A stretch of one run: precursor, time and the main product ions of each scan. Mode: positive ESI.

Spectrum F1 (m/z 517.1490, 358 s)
++++, above 50% of base peak: 149.023, 193.052. +++, 20-50%: 237.082. ++, 5-20%: 89.060, 89.067, 133.084, 133.094, 149.033, 175.034, 237.068, 281.101, 459.756, 473.221, 494.252, 517.142. +, below 5%: 139.072, 150.036, 175.044, 218.078, 229.169, 281.237, 287.096, 321.219, 353.102, 451.131, 495.265, 499.133, 499.223.

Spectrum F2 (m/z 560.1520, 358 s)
++++, above 50% of base peak: 207.067. +++, 20-50%: 105.069, 265.116, 279.087, 367.101, 416.194, 482.340, 505.301. ++, 5-20%: 126.134, 181.110, 259.139, 283.059, 309.122, 317.177, 333.315, 344.200, 347.108, 348.723, 361.111, 375.161, 413.125, 424.274, 445.332, 450.233, 469.210, 479.161, 481.185, 556.245.

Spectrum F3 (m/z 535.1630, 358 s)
++++, above 50% of base peak: 149.024, 193.051. +++, 20-50%: 207.071, 237.076, 265.109, 281.094, 281.108, 282.104, 501.235, 517.195, 535.168. ++, 5-20%: 86.065, 89.062, 113.125, 133.084, 194.053, 207.062, 235.081, 237.094, 265.098, 293.164, 302.734, 393.057, 459.242, 472.291, 499.186, 513.309, 517.275.

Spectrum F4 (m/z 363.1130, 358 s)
++++, above 50% of base peak: 149.023. +++, 20-50%: 207.065. ++, 5-20%: 121.028, 189.057, 223.090, 281.161, 281.178, 282.121, 305.100, 305.137. +, below 5%: 97.065, 114.093, 129.062, 133.026, 135.104, 139.079, 160.040, 178.054, 182.062, 183.088, 190.058, 224.103, 231.136, 237.114, 271.171, 305.061, 321.172, 345.165.

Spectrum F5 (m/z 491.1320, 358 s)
++++, above 50% of base peak: 193.050. +++, 20-50%: 149.024. ++, 5-20%: 194.054. +, below 5%: 89.059, 207.066, 265.108.

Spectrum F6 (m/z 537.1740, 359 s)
++++, above 50% of base peak: 265.109. +++, 20-50%: 207.067. ++, 5-20%: 112.113, 114.090, 121.101, 133.113, 229.048, 229.060, 273.091, 273.101, 295.161, 305.096, 323.150, 364.142, 421.110, 477.206, 479.150, 479.161, 501.184, 519.246. +, below 5%: 189.059, 239.104, 355.089, 379.126, 421.140, 421.193, 497.055, 508.175.

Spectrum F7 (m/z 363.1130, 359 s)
++++, above 50% of base peak: 149.024. +++, 20-50%: 207.068. ++, 5-20%: 150.029, 189.055, 305.098. +, below 5%: 99.010, 112.110, 237.116, 281.181.

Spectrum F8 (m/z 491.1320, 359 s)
++++, above 50% of base peak: 193.050. +++, 20-50%: 149.025. ++, 5-20%: 207.066. +, below 5%: 89.061, 133.088, 150.029, 193.072, 194.057, 229.048, 265.108, 277.067, 407.206.

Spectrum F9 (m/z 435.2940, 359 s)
++++, above 50% of base peak: 279.215, 353.244. +++, 20-50%: 105.073, 114.061, 165.054, 205.126, 248.213, 255.105, 263.144, 263.221, 264.180, 267.119, 269.256, 275.108, 288.090, 303.159, 314.118, 317.137, 324.083, 335.171, 346.164, 347.178, 354.121, 377.187, 393.180, 418.181, 418.225, 419.238.

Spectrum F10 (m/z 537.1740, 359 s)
++++, above 50% of base peak: 265.108. +++, 20-50%: 479.156. ++, 5-20%: 149.020, 149.029, 157.048, 189.051, 207.069, 230.059, 266.113, 273.095, 433.148, 479.240, 480.162, 519.189, 520.268. +, below 5%: 114.090, 157.090, 189.063, 266.126, 313.122, 323.146, 324.769, 371.239, 421.127, 434.263, 455.698, 492.211, 519.373.

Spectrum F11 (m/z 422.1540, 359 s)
++++, above 50% of base peak: 149.023, 207.067. ++, 5-20%: 83.090, 112.113, 150.023, 170.119, 208.073. +, below 5%: 124.097, 126.126, 127.133, 129.055, 145.015, 221.130, 223.093, 242.165, 253.102, 263.165, 294.144, 305.151, 335.182, 340.140, 346.132, 363.189, 378.190, 380.247, 380.264, 404.228, 405.236.

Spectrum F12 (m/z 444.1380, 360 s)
++++, above 50% of base peak: 273.075, 344.131, 345.059, 403.100. +++, 20-50%: 171.013, 177.063, 207.067, 229.053, 256.060, 287.006, 362.130, 362.146, 363.133, 398.297, 403.161, 403.177, 427.245. ++, 5-20%: 114.095, 189.136, 205.059, 230.059, 265.101, 273.063, 286.994, 298.117, 345.198, 426.278, 435.345.

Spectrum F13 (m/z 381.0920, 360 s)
++++, above 50% of base peak: 149.024, 207.066. +++, 20-50%: 99.008. ++, 5-20%: 99.014, 150.029, 157.050, 208.071, 265.106. +, below 5%: 121.029, 150.023, 157.062, 189.058.

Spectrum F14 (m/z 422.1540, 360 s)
++++, above 50% of base peak: 149.021, 149.030, 207.064. ++, 5-20%: 100.113, 114.089, 157.052, 170.113, 195.098, 196.154, 208.073, 219.113, 230.114, 237.077, 288.159, 289.162, 298.178, 313.174, 348.832, 350.115, 363.184, 364.146, 378.185, 380.262, 381.253, 382.160, 386.730, 405.189, 405.234.

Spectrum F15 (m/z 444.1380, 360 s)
++++, above 50% of base peak: 265.107, 287.003, 287.014, 345.064, 403.098. +++, 20-50%: 112.113, 114.091, 140.115, 179.039, 207.069, 217.107, 227.195, 247.058, 273.076, 288.013, 346.058, 362.130, 403.171, 404.100, 410.313, 422.688, 427.246. ++, 5-20%: 192.107, 266.986, 344.119, 345.044, 387.169, 426.247.

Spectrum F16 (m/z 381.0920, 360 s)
++++, above 50% of base peak: 149.024, 207.066. +++, 20-50%: 99.009. ++, 5-20%: 157.049, 189.056. +, below 5%: 121.029, 150.028, 208.069, 265.108.

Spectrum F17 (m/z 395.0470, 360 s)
++++, above 50% of base peak: 149.023, 207.066. +++, 20-50%: 229.047. ++, 5-20%: 171.004. +, below 5%: 150.026, 171.015, 204.983, 208.066, 208.076, 212.200.

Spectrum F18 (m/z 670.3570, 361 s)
++++, above 50% of base peak: 670.374. +, below 5%: 669.864.

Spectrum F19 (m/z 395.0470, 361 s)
++++, above 50% of base peak: 149.024, 207.065. +++, 20-50%: 171.007, 229.048. ++, 5-20%: 150.029. +, below 5%: 121.029, 185.063, 208.067.

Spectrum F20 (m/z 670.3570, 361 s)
++++, above 50% of base peak: 538.565.

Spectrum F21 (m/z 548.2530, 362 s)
++++, above 50% of base peak: 346.324. +++, 20-50%: 347.328, 504.292. ++, 5-20%: 264.244, 265.103, 366.217, 422.202, 444.327, 449.191, 466.201, 466.305, 505.304, 538.268. +, below 5%: 149.066, 207.068, 239.186, 265.114, 303.148, 366.105, 384.219, 445.135, 445.226, 445.322, 448.190, 466.217, 467.191, 467.206, 468.214.

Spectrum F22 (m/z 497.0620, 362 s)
++++, above 50% of base peak: 149.022, 157.057, 207.070, 229.052, 265.114, 406.311, 479.097. +++, 20-50%: 99.048, 114.097, 166.095, 201.106, 207.061, 207.082, 220.184, 236.067, 268.215, 281.106, 281.134, 296.158, 321.195, 326.281, 333.270, 335.075, 411.033, 434.234, 439.069, 464.327, 480.146.

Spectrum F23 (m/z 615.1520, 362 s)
++++, above 50% of base peak: 207.068, 517.142.

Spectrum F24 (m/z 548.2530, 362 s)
++++, above 50% of base peak: 346.322. +++, 20-50%: 347.324, 504.293. ++, 5-20%: 422.208, 466.195. +, below 5%: 204.147, 207.064, 265.107, 282.099, 346.283, 347.342, 384.247, 444.319, 444.337, 456.081, 464.781, 466.292, 466.316, 467.206, 505.290, 505.306, 527.797, 531.259.

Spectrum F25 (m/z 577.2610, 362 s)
++++, above 50% of base peak: 149.023. +++, 20-50%: 193.046, 229.057, 281.094, 281.108, 473.155. ++, 5-20%: 89.059, 149.033, 207.075, 208.075, 229.044, 237.073, 265.108, 266.117, 281.116, 305.065, 345.051, 363.114, 406.138, 410.991, 421.114, 422.176, 427.656, 455.843, 463.188, 473.135, 556.285, 568.429.

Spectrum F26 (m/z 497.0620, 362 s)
++++, above 50% of base peak: 189.061, 207.071. +++, 20-50%: 99.045, 114.090, 149.022, 158.084, 208.072, 247.095, 265.112, 324.754, 479.109. ++, 5-20%: 112.123, 157.050, 180.089, 185.063, 188.110, 209.169, 215.095, 228.172, 268.212, 322.258, 341.242, 397.831, 409.250, 436.258, 457.174, 479.085, 480.103.

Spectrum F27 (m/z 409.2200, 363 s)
++++, above 50% of base peak: 245.093, 327.177. +++, 20-50%: 112.116, 126.097, 149.022, 199.088, 201.136, 207.062, 210.020, 229.052, 281.166, 283.169, 322.268, 327.161, 369.140, 391.178, 392.148. ++, 5-20%: 169.083, 187.002, 187.159, 189.063, 189.084, 222.121, 246.092, 265.122, 297.051, 328.175, 351.215.

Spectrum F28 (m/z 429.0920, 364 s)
++++, above 50% of base peak: 149.024. +++, 20-50%: 205.049, 297.039. ++, 5-20%: 189.058, 207.068, 355.086. +, below 5%: 121.029, 150.028, 193.050, 263.094, 297.057, 298.043, 371.077.

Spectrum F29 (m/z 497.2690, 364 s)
++++, above 50% of base peak: 133.086, 265.115, 305.161, 481.261. +++, 20-50%: 114.088, 144.077, 157.051, 189.053, 207.067, 212.173, 229.048, 247.102, 265.714, 305.175, 315.154, 324.766, 331.754, 349.179, 350.186, 381.076, 393.200, 393.221, 403.239, 416.216, 437.217, 437.235, 466.753, 480.208.

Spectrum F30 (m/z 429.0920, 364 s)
++++, above 50% of base peak: 149.024. +++, 20-50%: 205.053, 297.041. ++, 5-20%: 150.027, 189.055, 205.043, 207.066, 355.087. +, below 5%: 263.098, 265.175, 298.040, 347.131, 355.073, 371.075.

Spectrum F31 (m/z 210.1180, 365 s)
++++, above 50% of base peak: 85.065, 128.071. ++, 5-20%: 53.040, 55.056, 58.064, 78.043, 83.085, 84.093, 86.072, 95.092, 100.076, 129.023, 129.073, 132.046, 141.075, 154.071. +, below 5%: 86.077, 91.057, 99.029, 111.044, 116.060, 132.091, 133.051, 154.080, 165.065, 166.082, 167.090, 196.081.

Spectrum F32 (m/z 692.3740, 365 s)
++++, above 50% of base peak: 321.062, 322.155, 661.231.

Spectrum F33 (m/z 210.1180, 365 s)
++++, above 50% of base peak: 85.068, 128.074. ++, 5-20%: 53.039, 57.066, 68.052, 77.034, 83.018, 83.085, 83.092, 86.965, 95.087, 128.065, 141.074, 152.080, 165.075. +, below 5%: 55.056, 69.073, 81.067, 82.072, 83.078, 86.070, 87.963, 103.989, 123.041, 152.132, 153.078, 182.063, 192.136.

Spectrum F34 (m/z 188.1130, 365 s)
++++, above 50% of base peak: 106.066. +++, 20-50%: 79.054. ++, 5-20%: 77.039, 91.057, 107.072, 117.079. +, below 5%: 51.021, 83.086, 103.054, 105.066, 115.061, 117.072, 127.063, 131.088, 135.081, 145.069, 146.073.

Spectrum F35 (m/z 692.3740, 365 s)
++++, above 50% of base peak: 100.115, 239.108, 367.193, 385.179, 387.181, 410.161, 414.126, 423.247, 483.203, 543.278, 562.136, 596.177, 596.767, 649.246, 650.947, 656.267.

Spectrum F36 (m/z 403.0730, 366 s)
++++, above 50% of base peak: 149.022, 207.068, 265.112. +++, 20-50%: 149.031, 331.215. ++, 5-20%: 123.080, 157.048, 191.116, 193.061, 201.036, 209.168, 219.098, 247.064, 268.121, 273.120, 283.156, 284.052, 287.105, 289.147, 313.133, 318.036, 328.060, 332.216, 341.207, 343.168, 344.202, 363.739, 385.213.

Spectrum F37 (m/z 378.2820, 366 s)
++++, above 50% of base peak: 169.134, 251.213. +++, 20-50%: 112.113, 239.213. ++, 5-20%: 140.107, 157.133, 240.217, 252.217. +, below 5%: 113.118, 170.143.

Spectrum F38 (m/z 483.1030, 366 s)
++++, above 50% of base peak: 193.048, 193.056, 237.076, 277.074, 335.112, 425.089. +++, 20-50%: 237.068, 277.064. ++, 5-20%: 129.059, 149.023, 149.031, 233.039, 237.091, 237.101, 251.098, 274.159, 278.075, 291.077, 293.155, 336.172, 356.107, 368.200, 383.212, 401.164, 401.199, 421.217, 426.094, 465.287.

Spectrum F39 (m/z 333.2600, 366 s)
++++, above 50% of base peak: 251.215. +++, 20-50%: 169.135. ++, 5-20%: 135.116, 137.070, 139.010, 139.038, 149.024, 149.107, 151.074, 151.120, 152.070, 154.054, 169.098, 169.144, 170.143, 171.121, 235.068, 250.126, 251.105, 251.172, 252.142, 270.190, 272.244, 288.156, 292.174, 293.142, 316.219, 333.257.

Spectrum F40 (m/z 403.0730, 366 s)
++++, above 50% of base peak: 149.023, 207.067. +++, 20-50%: 133.034, 331.212, 343.184, 363.179. ++, 5-20%: 112.120, 121.070, 138.070, 145.103, 238.213, 257.137, 265.105, 266.126, 281.010, 281.022, 305.111, 317.142, 321.098, 322.213, 332.122, 344.192, 345.190, 352.260, 363.160, 385.207, 386.165, 387.431.

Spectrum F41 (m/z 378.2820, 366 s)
++++, above 50% of base peak: 169.134, 251.212. +++, 20-50%: 112.112, 239.214. ++, 5-20%: 98.099, 112.121, 140.107, 157.135, 240.219, 252.221. +, below 5%: 113.123, 141.116, 170.136, 235.131, 249.113, 361.202.

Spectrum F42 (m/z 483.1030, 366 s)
++++, above 50% of base peak: 193.051, 237.078. +++, 20-50%: 277.067, 425.089. ++, 5-20%: 149.021, 207.063, 235.145, 238.078, 251.091, 277.084, 296.216, 335.109, 425.070, 426.082, 426.101. +, below 5%: 149.029, 225.155, 252.099, 260.064, 277.235, 281.098, 336.117, 363.072, 390.200, 401.144, 422.174, 444.188, 474.234.

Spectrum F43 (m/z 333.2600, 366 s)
++++, above 50% of base peak: 137.069, 137.078, 155.061, 169.132, 251.175, 251.209. +++, 20-50%: 81.045, 81.080, 119.085, 120.050, 133.067, 141.078, 143.032, 143.088, 149.024, 169.101, 171.080, 215.190, 231.137, 245.052, 249.114, 249.155, 251.227, 252.176, 252.199, 252.230, 275.168, 303.205.

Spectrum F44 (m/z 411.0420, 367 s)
++++, above 50% of base peak: 149.024, 187.001, 207.066. +++, 20-50%: 229.052. ++, 5-20%: 112.108, 171.006, 187.039, 208.072, 229.042, 351.251, 393.059. +, below 5%: 95.053, 121.099, 148.124, 150.027, 175.119, 188.002, 211.097, 212.077, 230.048, 230.057, 235.110, 251.191, 257.091, 294.191, 303.069, 351.196, 394.059.

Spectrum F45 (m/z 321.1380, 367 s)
++++, above 50% of base peak: 129.069, 211.143, 265.108, 293.221. +++, 20-50%: 91.055, 105.040, 107.088, 137.098, 140.076, 147.120, 173.137, 191.112, 215.084, 229.135, 232.108, 239.175, 239.188, 249.084, 249.096, 294.234, 303.153, 321.133. ++, 5-20%: 112.056, 119.083, 155.111, 199.040, 263.131, 280.161.

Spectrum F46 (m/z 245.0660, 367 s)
++++, above 50% of base peak: 164.144, 202.077, 227.086. +++, 20-50%: 215.088, 217.103, 226.076, 226.090, 228.094. ++, 5-20%: 105.034, 110.978, 203.083, 215.096, 216.094. +, below 5%: 91.053, 91.058, 107.078, 110.971, 115.053, 139.057, 183.085, 189.129, 211.080, 216.022, 216.081, 218.100, 229.108, 230.074.

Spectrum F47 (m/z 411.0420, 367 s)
++++, above 50% of base peak: 149.023, 187.002. +++, 20-50%: 149.030, 207.064, 229.047. ++, 5-20%: 103.057, 114.093, 117.070, 157.034, 171.008, 187.039, 187.997, 188.013, 191.149, 202.084, 217.116, 229.059, 237.121, 268.038, 268.222, 343.307, 370.163, 371.188, 393.061, 393.077, 393.233, 394.171. +, below 5%: 240.105.

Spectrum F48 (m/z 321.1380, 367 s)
++++, above 50% of base peak: 129.066, 239.178, 293.226. +++, 20-50%: 93.075, 121.103, 129.061, 130.077, 133.070, 145.103, 149.141, 157.100, 211.146, 275.166, 294.241. ++, 5-20%: 105.069, 121.036, 124.049, 136.077, 151.074, 152.149, 158.104, 190.125, 199.118, 227.116, 233.153, 239.098, 239.196, 248.171.

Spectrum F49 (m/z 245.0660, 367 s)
++++, above 50% of base peak: 164.146, 202.080. +++, 20-50%: 217.102, 226.078, 227.088. ++, 5-20%: 203.088, 215.082, 215.091, 216.096, 217.111, 227.079, 228.089, 228.102, 230.079. +, below 5%: 91.067, 105.035, 107.075, 110.973, 110.980, 115.055, 124.023, 139.052, 139.060, 143.090, 167.046, 203.078, 216.085, 218.103.

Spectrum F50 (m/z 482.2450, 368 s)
++++, above 50% of base peak: 112.110, 363.071, 363.093, 482.243. +++, 20-50%: 89.061, 133.088, 144.082, 177.114, 207.063, 244.155, 273.082, 277.074, 337.201, 363.110, 383.214, 400.260, 425.092, 446.389, 467.922.

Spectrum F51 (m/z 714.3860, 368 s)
++++, above 50% of base peak: 227.153, 483.682, 528.757, 529.218, 542.519, 544.136, 638.442.

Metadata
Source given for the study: cover crops
Preparation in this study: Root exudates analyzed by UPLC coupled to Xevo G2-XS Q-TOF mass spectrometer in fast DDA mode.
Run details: material: root exudate
Dataset: CoverCrop RootExudates LCMS/MS DDA
Keywords: cover crops
Repository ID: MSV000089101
